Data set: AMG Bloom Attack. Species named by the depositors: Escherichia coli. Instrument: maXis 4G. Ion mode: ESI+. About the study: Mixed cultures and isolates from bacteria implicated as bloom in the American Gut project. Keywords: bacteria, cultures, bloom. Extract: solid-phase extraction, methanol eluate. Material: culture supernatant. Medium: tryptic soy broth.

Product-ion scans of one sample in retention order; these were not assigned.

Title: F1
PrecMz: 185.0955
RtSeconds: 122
185.0954 [100.0];
86.0805 [40.4];
157.1053 [16.9];
112.0913 [11.3];
140.0829 [10.0];
114.0703 [5.3];
87.0840 [1.8];
158.1050 [1.8];
128.0342 [1.6];
141.0857 [1.1];
97.0480 [1.0];
168.0724 [1.0];
129.0422 [0.8]

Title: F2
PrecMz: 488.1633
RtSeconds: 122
244.0854 [100.0];
245.0855 [89.0];
488.1632 [84.5];
341.1213 [75.8];
217.0936 [74.9];
120.0584 [44.5];
147.0494 [34.5];
342.1201 [25.0];
130.0395 [17.9];
216.0824 [17.2];
302.0582 [13.6];
98.0411 [11.1];
406.1598 [11.0];
246.0892 [9.8];
218.0981 [9.6];
86.0799 [7.6];
212.0902 [7.5];
244.1203 [7.5];
198.0760 [7.0];
227.0646 [6.8];
288.1430 [6.7];
129.0773 [6.6];
121.0623 [6.0];
156.0494 [5.8];
167.0902 [5.8];
291.1245 [4.9];
339.1298 [4.5];
84.0285 [4.3]

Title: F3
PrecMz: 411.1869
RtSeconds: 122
213.0849 [100.0];
136.0507 [24.0];
214.0881 [10.2];
227.0734 [7.4];
171.1177 [6.3];
116.0501 [4.5];
244.0936 [3.8];
86.0812 [3.4];
199.1101 [2.8];
84.0652 [2.3];
137.0539 [2.2];
209.0617 [2.2]

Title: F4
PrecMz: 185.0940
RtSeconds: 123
185.0938 [100.0];
86.0802 [45.4];
157.1054 [18.7];
112.0911 [10.5];
140.0820 [9.3];
114.0697 [5.1];
87.0830 [2.7];
141.0829 [1.8];
128.0358 [1.2];
158.1055 [1.2]

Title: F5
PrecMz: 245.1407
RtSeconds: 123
86.0795 [100.0];
120.0580 [20.0];
217.0938 [11.9];
245.1400 [11.0];
129.0775 [9.2];
130.0267 [8.8];
84.0303 [8.4];
130.0624 [7.6];
87.0842 [6.3];
185.0943 [5.7];
84.0678 [5.6];
147.0844 [4.7];
147.0477 [4.6];
121.0591 [4.1];
198.0920 [4.1];
126.0303 [3.4];
228.0624 [3.4];
101.0952 [3.3];
158.0668 [3.2];
226.0821 [2.8];
226.1113 [2.4];
132.0575 [2.1];
132.0741 [2.0];
149.0571 [2.0];
227.1019 [2.0]

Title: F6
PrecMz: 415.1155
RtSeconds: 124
136.0490 [100.0];
227.0694 [30.0];
213.0813 [19.5];
244.0944 [13.9];
407.1263 [11.7];
239.0537 [10.5];
137.0518 [7.6];
91.0368 [7.3];
157.0651 [6.4];
287.0861 [6.4];
86.0781 [6.0];
209.0582 [5.6];
282.0942 [5.2];
273.0938 [5.0];
185.0602 [4.7];
228.0741 [4.7];
119.0252 [4.5];
128.0820 [4.2];
110.0477 [4.1];
222.0354 [3.8];
115.0635 [3.6];
312.1315 [3.4];
84.0633 [3.4];
76.0258 [3.2];
245.0929 [3.0];
171.0788 [2.9];
214.0866 [2.8];
296.0873 [2.8]

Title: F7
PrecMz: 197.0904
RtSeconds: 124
197.0893 [100.0];
169.0996 [19.3];
148.0666 [12.0];
124.0814 [7.2];
120.0575 [6.9];
147.0623 [5.3];
130.0504 [4.4];
150.0808 [4.4];
136.0828 [4.3];
129.0726 [4.1];
154.9988 [4.0];
137.0667 [3.7];
180.9933 [3.7];
133.0510 [3.3];
178.1062 [3.3];
122.0611 [3.1];
149.0662 [3.1];
151.0934 [3.1];
181.9971 [3.1];
160.0662 [2.9];
154.0438 [2.8];
175.0838 [2.8];
138.0775 [2.5];
157.9783 [2.5];
165.0630 [2.5];
165.0321 [2.4];
100.0530 [2.3];
141.1094 [1.9]

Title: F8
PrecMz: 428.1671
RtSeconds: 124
244.0818 [100.0];
147.0480 [14.1];
330.1402 [13.1];
197.0900 [10.4];
245.0862 [10.0];
86.0792 [9.4];
130.0251 [8.9];
157.1026 [7.1];
183.1122 [4.3];
225.0785 [3.5];
310.1514 [3.4];
211.1029 [3.0];
169.1006 [2.8];
233.1025 [2.7];
84.0284 [2.3];
185.0938 [2.1];
227.0565 [2.0]

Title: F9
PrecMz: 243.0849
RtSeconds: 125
86.0788 [100.0];
197.0890 [72.2];
225.0760 [35.8];
84.0266 [34.3];
120.0564 [32.5];
217.0896 [25.7];
84.0619 [18.9];
243.0822 [11.9];
147.0799 [11.1];
198.0883 [10.3];
129.0747 [9.6];
226.0811 [8.9];
121.0616 [7.3];
130.0204 [7.3];
169.1042 [7.2];
226.1109 [7.0];
141.0398 [4.9];
115.0655 [4.6];
227.0907 [4.2];
164.0770 [4.0];
130.0579 [3.8];
129.0416 [3.6];
87.0808 [3.5];
85.0285 [3.2];
103.0262 [3.2];
221.0477 [3.0];
140.1174 [2.7];
196.8111 [2.7]

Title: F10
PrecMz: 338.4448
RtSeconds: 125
110.0486 [100.0];
244.1170 [92.9];
84.0633 [42.9];
129.0760 [33.0];
147.0825 [27.4];
120.0552 [22.8];
226.0827 [21.1];
217.0895 [19.2];
240.0804 [18.0];
274.0928 [15.0];
226.1074 [14.5];
245.1174 [13.9];
312.0894 [13.2];
298.0923 [12.3];
104.0318 [10.6];
130.0610 [9.7];
84.0291 [7.7];
115.0621 [7.6];
247.0859 [7.4];
249.0797 [6.9];
266.1083 [6.9];
86.0771 [6.6];
83.0434 [6.4];
116.0482 [5.7];
189.0650 [5.4];
198.0672 [5.4];
246.0843 [5.4];
177.0672 [5.2]

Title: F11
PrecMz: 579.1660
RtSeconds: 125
314.1053 [100.0];
229.1068 [67.6];
350.0648 [48.4];
576.1783 [47.8];
120.0222 [44.2];
376.1103 [44.1];
217.0727 [35.2];
576.6826 [32.7];
110.0480 [31.0];
266.0686 [29.2];
155.0592 [23.3];
332.0588 [20.4];
235.0696 [20.1];
148.0111 [19.6];
185.0529 [18.3];
315.1072 [16.3];
363.1011 [15.4];
420.1324 [13.1];
577.1788 [12.7];
468.1481 [11.6];
514.1789 [11.0];
312.1267 [10.9];
249.0450 [9.9];
579.1669 [8.7];
351.0665 [8.4];
230.1080 [8.3];
377.1147 [8.1];
175.0702 [7.8]

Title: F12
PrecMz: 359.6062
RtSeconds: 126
272.0775 [100.0];
315.1098 [78.6];
188.0535 [67.5];
106.0272 [58.4];
202.0484 [40.5];
200.1076 [28.9];
293.0981 [27.9];
104.0311 [24.9];
183.1105 [22.5];
213.0441 [18.8];
86.0789 [17.6];
183.0851 [17.5];
273.0779 [16.1];
112.0613 [13.5];
129.0742 [13.2];
110.0478 [12.0];
116.0460 [11.5];
255.0542 [11.5];
244.1114 [10.9];
227.0662 [10.8];
316.1173 [10.5];
136.0457 [8.1];
84.0629 [8.0];
181.0581 [7.7];
84.0269 [7.3];
157.0741 [6.1];
212.0546 [5.9];
298.0825 [5.7]

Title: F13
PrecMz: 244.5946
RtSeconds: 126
86.0783 [100.0];
120.0553 [84.7];
197.0863 [65.0];
217.0888 [50.4];
84.0621 [38.0];
225.0734 [37.8];
84.0249 [36.5];
130.0591 [29.9];
147.0838 [28.6];
129.0724 [23.4];
198.0927 [15.5];
130.0222 [13.9];
226.1074 [13.5];
243.0851 [12.6];
226.0835 [10.9];
228.0541 [10.2];
98.0404 [9.3];
81.0129 [8.8];
158.0606 [8.8];
154.0392 [8.7];
218.0912 [8.1];
147.0506 [6.9];
148.0856 [6.6];
124.0626 [6.1];
103.0344 [5.9];
152.0753 [5.7];
115.0624 [5.0];
123.0283 [4.6]

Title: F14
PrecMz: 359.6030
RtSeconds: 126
272.0764 [100.0];
315.1086 [60.4];
188.0532 [52.4];
106.0264 [52.4];
202.0472 [27.1];
200.1077 [25.3];
255.0524 [17.2];
183.0839 [14.6];
213.0391 [14.1];
183.1082 [13.8];
86.0774 [13.4];
293.0998 [12.1];
195.0362 [11.8];
227.0634 [11.8];
316.1091 [11.7];
104.0307 [11.6];
112.0601 [10.5];
273.0795 [10.2];
115.0615 [9.4];
136.0453 [8.5];
84.0629 [8.3];
84.0257 [7.6];
88.0186 [7.4];
244.1128 [6.0];
116.0454 [5.7];
110.0492 [5.0];
201.1087 [4.9];
312.0928 [4.8]

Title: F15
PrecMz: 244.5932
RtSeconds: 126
120.0543 [100.0];
217.0878 [93.6];
86.0781 [67.3];
84.0613 [58.2];
197.0841 [48.1];
147.0806 [39.4];
225.0756 [37.7];
129.0737 [37.5];
84.0257 [30.8];
81.0152 [21.3];
130.0578 [18.7];
130.0215 [18.4];
115.0610 [13.9];
218.0870 [13.8];
209.0813 [12.9];
228.0538 [12.5];
226.1090 [11.8];
130.0774 [8.7];
158.0701 [8.6];
227.0521 [8.5];
101.0839 [7.0];
116.0435 [6.6];
147.0370 [6.4];
148.0437 [6.0];
154.0372 [5.1];
87.0756 [4.9];
199.1369 [4.9];
201.0882 [4.9]

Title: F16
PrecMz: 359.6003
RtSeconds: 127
272.0733 [100.0];
315.1054 [85.4];
188.0518 [63.7];
202.0459 [40.2];
106.0252 [39.5];
183.0810 [26.0];
227.0612 [23.9];
86.0767 [18.7];
110.0467 [18.2];
84.0614 [17.8];
200.1055 [17.5];
104.0300 [17.4];
213.0342 [16.2];
112.0602 [15.0];
183.1023 [14.5];
293.0972 [12.7];
129.0723 [10.1];
316.1040 [9.6];
88.0180 [9.4];
120.0506 [7.9];
273.0823 [7.6];
195.0342 [7.6];
244.1072 [7.6];
116.0437 [7.4];
300.0807 [7.4];
201.1111 [7.3];
143.0830 [6.9];
115.0601 [6.3]

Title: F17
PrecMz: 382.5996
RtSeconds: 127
244.1105 [100.0];
110.0458 [54.2];
363.0957 [41.7];
167.0439 [40.8];
196.0164 [34.4];
195.0324 [28.6];
259.0165 [27.7];
84.0249 [26.4];
315.0832 [23.5];
102.0315 [21.6];
217.0772 [20.6];
155.0574 [19.9];
266.0641 [18.8];
147.0794 [16.3];
84.0615 [14.7];
286.1098 [14.0];
245.1124 [12.9];
129.0724 [12.0];
86.0769 [12.0];
342.1060 [11.8];
185.0497 [11.8];
183.1074 [10.6];
101.0473 [10.1];
178.0092 [9.8];
259.0764 [8.7];
264.0750 [8.6];
213.0382 [8.4];
226.1031 [8.1]

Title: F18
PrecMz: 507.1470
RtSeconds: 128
507.1469 [100.0];
110.0452 [46.5];
244.1085 [28.3];
129.0714 [11.9];
266.0991 [10.0];
84.0612 [9.6];
147.0784 [7.1];
377.1055 [5.5];
226.1015 [4.6];
130.0551 [4.2];
395.1131 [3.8];
245.1111 [3.1];
420.1149 [2.9];
488.1705 [2.7];
248.0909 [2.6];
120.0519 [2.5];
111.0483 [2.4];
155.0556 [2.1];
498.1436 [1.9];
336.0788 [1.8];
267.1003 [1.8];
434.1145 [1.8];
136.0429 [1.7];
217.0796 [1.6];
182.0690 [1.6];
138.0336 [1.5];
386.1000 [1.4];
361.1046 [1.4]

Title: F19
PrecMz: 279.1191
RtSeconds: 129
116.0422 [100.0];
129.0707 [70.5];
84.0601 [39.5];
230.0951 [23.9];
86.0750 [21.6];
256.1047 [9.9];
117.0450 [6.3];
212.0866 [6.2];
84.0231 [6.1];
208.1083 [4.9];
210.1079 [4.5];
183.1039 [3.6];
270.1160 [3.5];
130.0730 [3.5];
231.0981 [3.4];
197.1186 [3.1];
185.1194 [2.9];
227.0829 [2.4];
238.0960 [2.3];
139.0522 [2.2];
213.0726 [2.1];
228.1127 [2.1];
213.1084 [2.0];
229.0990 [2.0]

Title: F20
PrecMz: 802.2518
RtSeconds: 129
802.2521 [100.0];
244.0704 [45.8];
147.0403 [10.1];
233.0724 [7.6];
129.0709 [6.8];
84.0602 [6.7];
299.1356 [5.8];
261.0609 [5.5];
245.0726 [5.0];
504.1231 [4.9];
181.0895 [4.4];
281.1291 [3.9];
227.0471 [3.7];
407.0952 [3.3];
130.0180 [3.3];
182.0849 [3.0];
136.0411 [2.7];
183.1040 [2.6];
559.1906 [2.5];
200.0920 [2.1];
155.0804 [2.1];
197.0800 [1.8];
505.1284 [1.8];
417.1478 [1.6];
172.1031 [1.5];
271.1458 [1.4];
282.1139 [1.4];
219.0963 [1.4]

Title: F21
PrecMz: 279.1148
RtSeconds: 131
116.0405 [100.0];
129.0686 [42.0];
230.0912 [32.6];
86.0739 [23.4];
84.0586 [21.5];
256.0982 [8.6];
185.1174 [6.3];
208.1050 [5.1];
212.0829 [4.8];
84.0227 [4.5];
270.1108 [4.5];
120.0502 [4.4];
117.0451 [4.3];
231.0941 [4.1];
197.1123 [4.0];
183.1026 [3.5];
228.1147 [3.2];
210.1056 [2.3];
229.0966 [2.2];
130.0711 [2.1];
238.0913 [2.1];
101.0821 [2.0];
257.1025 [2.0]

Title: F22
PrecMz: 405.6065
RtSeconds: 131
136.0402 [100.0];
244.0668 [35.2];
129.0686 [16.6];
147.0379 [12.2];
119.0181 [11.8];
181.0500 [11.4];
147.0058 [11.3];
91.0303 [10.5];
137.0431 [8.2];
84.0590 [8.1];
130.0166 [8.0];
391.0967 [6.6];
120.0499 [6.1];
245.0674 [5.3];
292.0525 [4.5];
84.0223 [4.0];
101.0449 [3.9];
227.0435 [3.8];
397.0935 [3.4];
239.0878 [3.3];
240.0740 [3.3];
275.0305 [2.6];
257.0954 [2.5];
86.0744 [2.4];
388.0904 [2.3];
202.0345 [2.2]

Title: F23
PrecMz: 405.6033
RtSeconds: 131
136.0394 [100.0];
244.0644 [44.4];
147.0377 [11.7];
129.0675 [11.7];
181.0489 [11.6];
147.0047 [11.5];
137.0424 [9.4];
119.0172 [8.2];
391.0941 [8.0];
91.0295 [6.1];
245.0674 [5.5];
120.0483 [5.3];
84.0583 [5.2];
292.0520 [5.2];
130.0145 [4.7];
227.0426 [4.5];
84.0215 [4.4];
240.0697 [3.6];
239.0877 [3.4];
397.0909 [2.6];
257.0945 [2.5];
101.0436 [2.4];
86.0736 [2.3];
275.0302 [2.1];
270.0812 [2.0]

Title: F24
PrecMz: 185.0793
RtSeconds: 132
185.0787 [100.0];
86.0731 [28.2];
140.0694 [14.8];
157.0928 [11.0];
114.0611 [9.3];
112.0810 [7.3];
84.0573 [2.3];
115.0630 [1.8];
129.0291 [1.7];
101.0457 [1.3];
141.0717 [1.3];
87.0723 [1.1];
128.0190 [1.0];
158.0897 [0.8];
129.0481 [0.6]

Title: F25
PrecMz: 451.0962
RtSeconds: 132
366.1063 [100.0];
110.0417 [97.2];
116.0393 [81.2];
380.0887 [80.5];
396.1084 [56.4];
378.1017 [42.8];
394.0802 [39.8];
230.0776 [37.3];
451.0967 [35.9];
129.0681 [32.8];
253.0522 [31.8];
432.1179 [30.1];
320.0654 [28.8];
84.0580 [27.2];
362.0908 [23.7];
86.0734 [21.9];
414.1136 [20.7];
367.1052 [19.8];
215.0807 [19.4];
181.0481 [18.7];
419.1058 [17.9];
288.0751 [17.6];
348.0979 [17.1];
207.0577 [16.4];
266.0905 [16.3];
136.0395 [15.6];
306.0738 [14.8];
341.0946 [13.3]

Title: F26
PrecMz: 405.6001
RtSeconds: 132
136.0380 [100.0];
244.0625 [41.1];
181.0478 [13.2];
147.0038 [12.2];
147.0363 [12.2];
129.0667 [11.3];
119.0159 [7.8];
137.0409 [7.5];
91.0291 [7.3];
391.0911 [7.1];
292.0500 [6.6];
120.0474 [6.0];
245.0641 [5.9];
84.0572 [5.7];
130.0137 [4.7];
86.0726 [4.3];
227.0412 [4.0];
84.0208 [3.8];
397.0883 [3.8];
101.0426 [3.3];
239.0853 [2.7];
342.4212 [2.5];
110.0408 [2.4];
275.0268 [2.4];
240.0672 [2.1];
257.0911 [2.1]

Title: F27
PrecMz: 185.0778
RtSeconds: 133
185.0766 [100.0];
86.0728 [40.1];
140.0677 [16.6];
114.0599 [12.5];
112.0818 [10.7];
157.0905 [9.4];
115.0621 [2.8];
141.0728 [2.8];
129.0317 [2.5];
87.0765 [1.7];
150.9869 [1.3];
83.0977 [1.2];
128.0221 [1.1];
137.0001 [1.1];
101.0401 [1.0];
94.0199 [0.9];
169.9966 [0.9];
96.0425 [0.8]

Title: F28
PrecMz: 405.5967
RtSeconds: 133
136.0370 [100.0];
244.0605 [41.5];
120.0470 [24.1];
129.0657 [22.8];
233.0982 [17.7];
119.0149 [15.0];
86.0718 [13.3];
91.0284 [13.0];
147.0027 [11.9];
147.0343 [11.6];
181.0458 [11.5];
84.0564 [11.4];
84.0201 [8.7];
137.0403 [8.6];
391.0895 [8.1];
261.0829 [7.9];
180.0249 [7.6];
130.0130 [7.5];
245.0612 [6.6];
110.0403 [6.1];
292.0469 [5.9];
239.0835 [5.7];
134.0325 [5.2];
227.0362 [4.6];
240.0666 [4.2];
157.0892 [4.0];
101.0429 [3.5];
185.0774 [3.2]

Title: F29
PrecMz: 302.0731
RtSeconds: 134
197.0711 [100.0];
136.0357 [90.5];
244.0590 [81.1];
130.0123 [73.7];
84.0200 [70.9];
261.0475 [41.8];
169.0841 [41.2];
233.0611 [38.5];
227.0367 [31.3];
86.0712 [28.0];
159.0436 [26.7];
147.0328 [24.1];
215.0674 [15.3];
245.0621 [13.5];
101.0408 [13.3];
287.0547 [12.1];
137.0347 [11.5];
116.0368 [9.6];
110.0380 [9.0];
115.0541 [8.5];
84.0556 [8.4];
129.0644 [8.3];
144.0394 [8.1];
198.0749 [7.9];
98.0314 [7.7];
234.0658 [6.7];
132.0420 [6.5];
120.0459 [6.2]

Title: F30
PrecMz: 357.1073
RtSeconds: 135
86.0705 [100.0];
148.0161 [87.0];
226.0515 [85.5];
129.0633 [85.0];
84.0190 [49.1];
339.1022 [34.6];
84.0555 [34.0];
102.0242 [28.4];
130.0107 [26.1];
213.0839 [25.6];
115.0523 [22.0];
261.0674 [18.4];
342.1490 [16.9];
227.0759 [15.6];
228.1018 [14.5];
198.0645 [13.2];
227.0559 [11.3];
183.0945 [10.9];
210.0979 [9.3];
322.0804 [9.2];
325.1274 [9.0];
197.0693 [8.0];
101.0409 [7.6];
261.0981 [7.1];
181.0802 [6.3];
130.0663 [5.9];
294.0950 [5.6];
101.0767 [5.3]

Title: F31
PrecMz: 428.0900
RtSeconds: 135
380.0586 [100.0];
110.0379 [57.2];
217.0540 [51.4];
269.0266 [44.3];
86.0702 [27.3];
397.0466 [21.8];
84.0190 [21.4];
183.0943 [19.9];
296.0717 [19.8];
101.0410 [18.8];
314.0778 [18.5];
166.0117 [17.3];
266.0460 [15.9];
155.0462 [15.8];
366.0655 [14.6];
302.0563 [14.3];
211.0827 [14.2];
207.0614 [13.9];
381.0603 [13.7];
235.0491 [13.5];
104.0218 [12.9];
199.0479 [11.3];
241.0402 [11.1];
316.0919 [10.9];
363.0678 [10.8];
148.0420 [10.4];
252.0053 [10.4];
181.0415 [7.7]

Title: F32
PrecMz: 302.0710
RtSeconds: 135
86.0706 [100.0];
197.0706 [56.2];
130.0112 [48.0];
244.0544 [45.9];
136.0348 [44.5];
84.0184 [39.6];
183.0576 [25.7];
84.0549 [23.7];
233.0600 [22.7];
187.0522 [22.3];
227.0356 [21.8];
261.0439 [21.7];
169.0832 [19.3];
129.0633 [17.2];
127.0853 [16.7];
141.0594 [15.8];
116.0349 [14.2];
215.0614 [12.4];
147.0327 [12.2];
115.0518 [11.2];
87.0730 [11.0];
287.0534 [10.4];
157.0851 [9.4];
159.0439 [8.4];
245.0591 [8.1];
137.0344 [8.0];
98.0676 [7.8];
98.0311 [7.3]

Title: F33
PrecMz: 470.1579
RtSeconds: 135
470.1577 [100.0];
357.1066 [43.7];
211.0815 [32.8];
183.0949 [29.2];
86.0703 [26.0];
147.0322 [23.0];
302.0814 [21.1];
169.0835 [16.8];
339.1384 [16.6];
260.0838 [13.3];
130.0107 [12.5];
367.1238 [9.9];
324.1310 [9.5];
155.0347 [9.4];
359.0857 [8.7];
127.0487 [8.2];
197.0712 [7.9];
358.1104 [7.7];
268.0864 [5.8];
254.0750 [5.5];
468.1404 [5.5];
244.0563 [3.9];
184.0967 [3.6];
110.0381 [3.6];
226.0887 [3.3];
212.0828 [3.3];
303.0822 [3.2];
129.0634 [3.1]

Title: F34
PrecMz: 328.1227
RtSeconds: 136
229.0851 [100.0];
328.1237 [19.3];
86.0700 [14.2];
136.0338 [13.0];
185.1080 [12.8];
197.0679 [11.9];
169.0820 [9.6];
230.0874 [9.5];
213.0950 [6.3];
231.0999 [3.2];
129.0634 [2.4];
104.0211 [2.3]

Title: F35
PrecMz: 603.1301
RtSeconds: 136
603.1302 [100.0];
244.0545 [67.3];
147.0312 [15.8];
407.0693 [11.0];
169.0817 [10.6];
136.0342 [10.1];
197.0674 [9.9];
245.0581 [7.5];
233.0561 [6.0];
504.0934 [6.0];
130.0099 [5.8];
360.0818 [5.2];
314.0776 [4.5];
227.0342 [3.8];
261.0445 [2.3];
217.0528 [2.0];
505.0908 [2.0];
408.0702 [2.0];
457.1042 [1.9];
129.0631 [1.4];
98.0295 [1.4];
126.0164 [1.4]

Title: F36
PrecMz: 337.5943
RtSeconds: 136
116.0348 [100.0];
136.0341 [46.4];
84.0546 [46.3];
129.0623 [30.8];
299.1162 [29.3];
120.0440 [16.3];
86.0694 [11.3];
181.0782 [10.3];
261.0437 [7.6];
110.0365 [7.2];
233.0565 [7.2];
244.0899 [5.9];
182.0753 [5.3];
91.0251 [5.3];
155.0715 [5.1];
300.1206 [5.1];
197.0712 [4.7];
281.1097 [4.3];
84.0183 [4.1];
271.1311 [3.9];
200.0773 [3.8];
264.0873 [3.5];
101.0775 [3.4];
130.0464 [3.3];
282.0952 [3.3];
183.0920 [3.3];
244.0538 [3.0];
247.0687 [2.9]

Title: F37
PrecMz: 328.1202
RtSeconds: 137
229.0832 [100.0];
328.1199 [22.4];
197.0663 [13.5];
136.0326 [12.2];
230.0861 [10.5];
169.0800 [9.4];
86.0691 [7.9];
185.1069 [7.6];
195.0518 [4.9];
231.0963 [2.5];
213.0928 [2.4];
244.0892 [2.3];
183.0922 [2.3];
139.0799 [2.2]

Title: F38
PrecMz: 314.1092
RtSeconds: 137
272.0503 [100.0];
229.0833 [36.4];
201.0607 [29.2];
188.0352 [23.0];
200.0888 [19.0];
139.0795 [17.9];
104.0198 [17.7];
195.0513 [16.1];
183.0664 [15.9];
112.0516 [15.6];
167.0656 [13.5];
213.0211 [13.4];
273.0523 [11.1];
197.0674 [10.7];
86.0690 [8.2];
255.0292 [7.9];
155.0685 [7.4];
227.0410 [6.8];
112.0763 [6.6];
195.0150 [6.5];
314.1089 [5.6];
292.0732 [5.5];
141.0573 [5.2];
183.0917 [5.0];
169.0798 [4.9];
202.0273 [4.7];
140.0369 [4.3];
115.0503 [4.0]

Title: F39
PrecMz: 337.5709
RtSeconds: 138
244.0510 [100.0];
143.0717 [74.2];
147.0285 [20.7];
233.0532 [19.5];
130.0079 [18.3];
171.0580 [17.1];
261.0398 [14.2];
227.0304 [11.5];
136.0317 [10.7];
245.0531 [10.2];
84.0168 [7.5];
144.0746 [5.4];
268.0793 [4.8];
115.0493 [2.4];
116.0328 [2.1]

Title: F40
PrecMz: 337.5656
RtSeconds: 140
244.0471 [100.0];
143.0692 [72.6];
147.0264 [21.6];
233.0495 [19.3];
130.0059 [16.2];
171.0549 [16.1];
261.0362 [13.8];
136.0298 [13.0];
227.0267 [10.0];
245.0491 [9.3];
84.0156 [7.8];
120.0399 [6.5];
144.0701 [5.3];
268.0738 [4.2];
115.0473 [3.4];
86.0658 [3.1];
262.0391 [2.6];
234.0546 [2.2]

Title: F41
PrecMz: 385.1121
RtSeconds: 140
215.0651 [100.0];
272.0670 [50.0];
155.0279 [14.4];
385.1120 [14.1];
127.0425 [13.6];
216.0676 [12.2];
86.0665 [7.4];
268.0731 [6.0];
273.0698 [5.9];
169.0752 [4.4];
339.1225 [4.4];
171.0536 [4.2]

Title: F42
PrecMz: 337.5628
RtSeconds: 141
143.0685 [100.0];
244.0452 [92.9];
171.0536 [24.9];
233.0477 [20.5];
147.0264 [16.5];
130.0043 [14.0];
261.0332 [12.3];
120.0398 [11.9];
136.0290 [11.0];
245.0451 [9.6];
86.0665 [9.1];
227.0237 [7.6];
166.0301 [7.5];
144.0712 [6.8];
84.0511 [5.4];
84.0152 [5.3];
268.0725 [4.7];
116.0312 [4.0];
272.0416 [3.9];
172.0571 [3.4];
229.0731 [2.9];
234.0483 [2.8];
159.0368 [2.5];
129.0560 [2.5];
110.0326 [2.3];
101.0364 [2.3];
265.0631 [2.1];
169.0389 [2.1]

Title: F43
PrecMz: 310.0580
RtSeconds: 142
244.0795 [100.0];
104.0158 [80.9];
84.0506 [19.3];
217.0571 [17.7];
147.0603 [16.0];
120.0381 [15.7];
129.0573 [15.4];
245.0450 [12.0];
130.0407 [11.7];
226.0754 [9.9];
245.0788 [9.5];
286.0650 [9.2];
105.0191 [5.1];
116.0303 [5.0];
310.0601 [4.5];
181.0332 [3.7];
86.0651 [3.4];
199.0449 [2.9];
300.0614 [2.7];
106.0100 [2.6];
101.0710 [2.6]

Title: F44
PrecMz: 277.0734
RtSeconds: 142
86.0657 [100.0];
211.0696 [46.9];
244.0441 [33.9];
130.0034 [27.5];
84.0146 [26.7];
227.0228 [18.5];
183.0854 [17.0];
169.0744 [16.4];
147.0247 [12.5];
120.0385 [8.2];
197.0583 [7.2];
84.0513 [6.3];
98.0237 [4.7];
212.0741 [4.2];
166.0296 [3.8];
115.0472 [3.6];
245.0458 [3.5];
126.0118 [3.3];
215.0663 [2.9];
129.0562 [2.9];
102.0182 [2.9];
197.0986 [2.8];
101.0342 [2.6];
228.0284 [2.5];
87.0685 [2.5];
190.0711 [2.4];
137.0223 [2.4];
181.0693 [2.2]

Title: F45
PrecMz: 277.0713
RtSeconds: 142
86.0650 [100.0];
211.0677 [37.3];
244.0408 [29.6];
130.0025 [26.6];
84.0136 [20.3];
183.0834 [19.2];
227.0209 [16.7];
147.0225 [13.4];
169.0736 [11.7];
120.0365 [8.9];
129.0556 [7.8];
197.0581 [7.7];
190.0688 [7.4];
166.0263 [6.8];
136.0247 [6.0];
84.0506 [5.9];
102.0168 [5.9];
115.0454 [5.5];
87.0676 [5.1];
245.0447 [4.6];
212.0703 [4.5];
101.0336 [4.3];
116.0293 [4.0];
197.0912 [3.9];
215.0613 [3.5];
181.0696 [3.5];
107.0106 [2.9];
85.0160 [2.7]

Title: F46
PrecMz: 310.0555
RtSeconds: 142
244.0777 [100.0];
104.0147 [69.3];
120.0371 [25.0];
84.0498 [20.1];
217.0559 [16.4];
245.0411 [16.0];
116.0293 [15.0];
147.0604 [14.1];
245.0782 [13.9];
130.0386 [11.6];
129.0561 [11.4];
226.0730 [10.9];
286.0601 [9.7];
279.0150 [5.9];
238.0425 [5.8];
105.0181 [4.7];
86.0658 [4.4];
199.0458 [4.2];
310.0575 [4.1];
251.0331 [4.0];
110.0304 [3.9];
151.0330 [3.4];
147.0263 [3.3];
229.0189 [3.1];
154.0440 [3.1];
181.0313 [2.9];
84.0137 [2.7];
201.0390 [2.6]

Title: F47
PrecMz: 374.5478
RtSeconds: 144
244.0740 [100.0];
167.0186 [66.1];
233.0081 [37.4];
185.0226 [30.9];
217.0520 [17.9];
245.0567 [13.9];
147.0572 [13.1];
215.0044 [10.5];
104.0136 [9.1];
226.0708 [8.6];
102.0163 [7.9];
84.0124 [7.6];
129.0532 [7.2];
84.0488 [7.1];
120.0351 [6.6];
168.0207 [5.9];
130.0369 [5.9];
242.9888 [4.0];
234.0101 [3.7];
260.9928 [3.6];
340.0046 [3.5];
122.0141 [3.3];
186.0255 [2.7];
140.0183 [2.6];
218.0544 [2.6];
195.0042 [2.5]

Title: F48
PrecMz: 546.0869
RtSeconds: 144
376.0457 [100.0];
261.0254 [81.3];
233.0411 [48.0];
136.0245 [24.5];
377.0491 [22.7];
116.0266 [19.0];
268.0649 [15.7];
279.0287 [13.4];
262.0278 [11.9];
143.0640 [10.7];
171.0480 [6.8];
431.0668 [6.2];
234.0440 [5.9];
403.0825 [4.7];
546.0890 [4.0];
137.0263 [2.6];
215.0581 [2.5];
378.0517 [2.3];
269.0677 [2.1];
432.0697 [2.0]

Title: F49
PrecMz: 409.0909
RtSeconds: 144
195.0396 [100.0];
139.0704 [69.7];
167.0548 [47.8];
215.0585 [29.6];
83.0287 [19.2];
86.0638 [17.3];
199.1052 [12.6];
196.0433 [8.2];
298.0644 [7.2];
140.0730 [5.5];
227.0903 [5.2];
169.0702 [4.9];
197.0536 [4.4];
168.0570 [4.4];
153.0445 [3.6];
292.0567 [2.6];
116.0269 [2.4];
295.0553 [2.2];
120.0358 [2.2];
129.0523 [2.1];
244.0354 [2.0]

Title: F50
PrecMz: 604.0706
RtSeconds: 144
604.0706 [100.0];
489.0514 [40.1];
136.0240 [29.9];
169.0701 [29.0];
227.0175 [19.9];
261.0244 [17.6];
233.0413 [15.2];
197.0546 [13.5];
490.0532 [13.2];
360.0561 [12.3];
116.0266 [9.1];
326.0490 [8.2];
441.0694 [8.1];
245.0225 [6.3];
229.0331 [4.0];
461.0663 [3.7];
137.0256 [3.1];
244.0368 [3.0];
86.0641 [2.7];
234.0450 [2.7];
262.0296 [2.5];
601.1035 [2.5];
201.0488 [2.5];
314.0556 [2.5];
170.0741 [2.4];
228.0179 [2.1];
344.0519 [1.9];
198.0569 [1.9]

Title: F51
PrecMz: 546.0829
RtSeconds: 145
376.0427 [100.0];
261.0235 [81.0];
286.0663 [62.8];
233.0390 [50.0];
136.0231 [46.7];
377.0460 [21.9];
116.0259 [17.2];
183.0789 [14.9];
268.0631 [14.7];
262.0259 [12.9];
143.0626 [11.9];
279.0269 [11.2];
215.0572 [11.2];
211.0635 [8.7];
287.0695 [7.9];
86.0630 [7.2];
431.0619 [6.5];
234.0424 [6.5];
171.0475 [6.1];
546.0854 [5.3];
235.0522 [4.9];
120.0340 [4.2];
463.0791 [4.1];
403.0814 [4.0];
427.0928 [3.9];
263.0360 [3.9];
385.0973 [3.7];
137.0257 [3.3]
